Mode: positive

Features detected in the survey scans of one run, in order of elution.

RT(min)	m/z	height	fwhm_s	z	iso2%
10.61	463.259	5.5e3	3	-	-
10.61	434.304	5.5e3	2	-	-
10.61	502.496	5.3e3	2	-	-
10.61	599.501	4.6e3	3	-	-
10.61	859.503	3.2e3	3	-	-
10.62	406.751	1.5e4	2	2	-
10.62	347.817	1.5e4	8	-	-
10.62	707.537	1.4e4	2	-	-
10.62	248.900	1.3e4	7	-	-
10.62	337.182	1.3e4	2	-	-
10.62	408.771	1.2e4	2	-	-
10.62	476.314	1.1e4	3	-	-
10.62	143.981	1.0e4	2	-	-
10.62	860.504	8.1e3	2	-	-
10.62	480.720	5.9e3	2	-	-
10.62	419.755	5.9e3	2	2	-
10.62	625.522	5.1e3	3	-	-
10.62	494.238	4.3e3	3	-	-
10.62	430.231	4.1e3	3	-	-
10.62	100.957	1.5e4	4	-	-
10.62	481.239	7.2e3	3	-	-
10.62	629.550	4.0e3	2	-	-
10.62	363.788	3.8e3	3	-	-
10.62	466.714	3.7e3	3	-	-
10.62	467.712	3.2e3	2	-	-
10.63	124.957	1.8e4	4	-	-
10.63	951.418	6.8e3	1	-	-
10.63	108.961	6.4e3	5	-	-
10.63	155.975	5.4e3	3	-	-
10.63	263.888	4.3e3	3	-	-
10.63	94.966	3.4e3	3	-	-
10.63	72.938	3.4e3	44	-	-
10.63	284.920	2.9e3	3	-	-
10.63	225.911	1.7e4	3	-	-
10.63	941.389	9.8e3	1	-	-
10.63	303.885	8.5e3	7	-	-
10.63	259.892	8.3e3	2	-	-
10.63	971.416	8.2e3	1	-	-
10.63	254.915	7.7e3	3	-	-
10.63	127.967	7.5e3	6	-	-
